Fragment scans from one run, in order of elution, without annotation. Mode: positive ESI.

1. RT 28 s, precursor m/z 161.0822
mz  intensity
161.0847  96
134.0733  21
121.0643  26
120.0575  100
119.0623  18
96.0461  21
95.0621  19
93.0464  62
92.0511  10
79.0306  12

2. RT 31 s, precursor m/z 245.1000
mz  intensity
245.0997  100
201.9592  9
196.0636  9
178.0523  10
168.0655  34
150.0570  13
140.0724  14
139.0044  11
114.0926  11
97.0653  24

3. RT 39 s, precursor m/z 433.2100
mz  intensity
433.2100  35
237.1158  9
219.1051  7
217.1069  13
191.1096  7
173.0810  25
156.0739  10
155.0703  100
111.0457  15
83.0497  11

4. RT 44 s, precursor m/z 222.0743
mz  intensity
222.0737  100
200.9723  67
178.1255  19
177.9564  53
176.0709  24
174.9952  16
163.0412  17
156.9827  28
155.9748  87
119.0507  19

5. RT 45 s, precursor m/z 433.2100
mz  intensity
433.2082  38
389.1805  10
263.0079  14
237.1159  10
217.1074  17
173.0811  21
156.0737  11
155.0702  100
111.0458  15
83.0506  10

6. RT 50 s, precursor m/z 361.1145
mz  intensity
361.1099  27
317.1209  11
183.0507  4
182.0449  37
165.0399  11
164.0342  100
145.0514  6
136.0395  13
127.0408  8
85.0298  9

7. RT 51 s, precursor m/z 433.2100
mz  intensity
433.2076  35
237.1157  9
219.1051  6
217.1068  18
191.1100  7
173.0812  23
156.0737  10
155.0703  100
111.0458  14
83.0506  9

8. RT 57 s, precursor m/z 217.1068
mz  intensity
217.1094  63
194.9435  69
185.0150  18
173.0833  35
163.0390  100
161.0120  21
155.0702  76
143.0016  23
111.0445  24
83.0506  16

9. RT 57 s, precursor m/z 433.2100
mz  intensity
433.2072  40
237.1118  12
217.1104  16
179.0554  9
178.0499  19
173.0834  22
156.0740  11
155.0703  100
111.0456  15
83.0498  12

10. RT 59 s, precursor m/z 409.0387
mz  intensity
409.0434  5
248.0531  21
237.0112  4
232.0167  5
231.0111  100
230.9903  6
201.0190  16
179.0341  37
163.0410  11
133.0298  6

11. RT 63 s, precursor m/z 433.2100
mz  intensity
433.2062  34
237.1124  14
217.1075  12
198.0250  8
180.0139  8
173.0810  23
156.0739  10
155.0702  100
111.0445  11
83.0506  8

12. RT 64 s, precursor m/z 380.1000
mz  intensity
380.0953  100
218.0455  15
174.0163  3
163.0392  52
145.0299  7
135.0456  6
128.9924  4
118.0670  3
117.8767  3
117.0345  3

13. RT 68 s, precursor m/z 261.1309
mz  intensity
261.1306  100
237.9123  4
188.0726  4
173.0835  12
163.0401  4
155.0723  16
111.0454  5
101.0260  3
87.0454  4
86.0980  4

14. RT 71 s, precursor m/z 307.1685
mz  intensity
307.1686  25
244.1774  15
243.1701  100
216.1446  7
215.1423  79
169.1363  13
86.0614  13
85.0295  5
84.0822  93
84.0458  22

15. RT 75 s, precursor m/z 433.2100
mz  intensity
433.2064  36
389.1810  12
237.1155  19
219.1049  12
217.1104  19
173.0809  22
156.0737  13
155.0702  100
111.0444  16
83.0506  10

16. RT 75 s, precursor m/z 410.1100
mz  intensity
410.1061  100
255.9977  3
255.0200  5
248.0524  32
237.0106  4
203.0547  5
185.0447  6
163.0404  12
76.0143  3

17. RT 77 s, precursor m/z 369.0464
mz  intensity
189.0688  12
179.0340  66
178.0583  15
177.0546  100
163.0389  91
161.0257  16
146.0619  14
145.0285  41
135.0457  10
123.0456  17

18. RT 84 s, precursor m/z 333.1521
mz  intensity
333.1516  100
287.1072  3
271.1080  18
245.0936  4
243.1154  3
229.1013  3
186.9360  2
121.8807  2

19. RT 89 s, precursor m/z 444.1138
mz  intensity
282.0615  10
209.0636  15
208.0603  100
180.0681  7

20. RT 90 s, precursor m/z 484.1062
mz  intensity
336.3386  7
249.0585  9
248.0532  100
203.0549  9
185.0449  26
163.0412  13
102.0929  56

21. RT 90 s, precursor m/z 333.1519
mz  intensity
333.1516  100
317.1195  3
299.1072  7
287.1055  5
271.1076  25
257.0943  2
245.0966  3
243.1161  7
229.0996  3
87.0451  3

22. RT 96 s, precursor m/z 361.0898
mz  intensity
343.0841  13
251.9749  18
215.0560  95
197.0454  44
169.0283  52
165.0563  18
163.0405  32
147.0460  100
127.0404  14
123.0453  32

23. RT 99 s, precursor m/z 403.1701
mz  intensity
270.9898  7
252.9834  8
226.0711  14
224.0552  15
208.0604  100
207.1378  7
196.0604  13
180.0656  9
178.0524  41
163.0389  24

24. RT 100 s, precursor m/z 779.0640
mz  intensity
454.9978  35
410.1057  74
409.1836  49
409.0188  17
273.0328  15
255.0219  22
237.0071  70
231.0147  18
164.0444  13
163.0390  100

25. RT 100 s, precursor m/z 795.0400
mz  intensity
426.1008  19
425.1792  14
424.9806  26
378.9896  30
316.9743  22
290.9954  29
252.9791  51
251.9758  14
234.9684  35
163.0390  100

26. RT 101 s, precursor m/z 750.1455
mz  intensity
381.0985  18
380.0950  100
380.0278  3
218.0426  10
185.0449  3
163.0389  18

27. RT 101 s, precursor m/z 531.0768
mz  intensity
324.0581  18
323.0547  70
296.0636  19
295.0599  100
277.0491  23
267.0648  11
251.0712  11
249.0544  23
221.0600  8
163.0412  32

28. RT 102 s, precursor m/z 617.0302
mz  intensity
454.9975  90
282.9970  29
264.9863  46
255.0219  29
237.0070  76
221.0003  25
177.0071  33
163.0390  100
158.9987  23
150.9913  39

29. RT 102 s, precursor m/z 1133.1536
mz  intensity
394.0459  11
393.0427  68
231.0111  100
230.9893  5
185.0210  15
164.0441  5
163.0390  35

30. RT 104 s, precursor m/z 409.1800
mz  intensity
409.1832  100
249.0575  2
248.0529  20
237.0096  3
229.1202  9
203.0556  11
185.0446  6
163.0390  22
145.0298  2
135.0457  2

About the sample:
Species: Zea mays
Instrument: Q-Exactive
Method: Q-Exactive LC-MS/MS
Health: infected
Project: 3D-Maize I
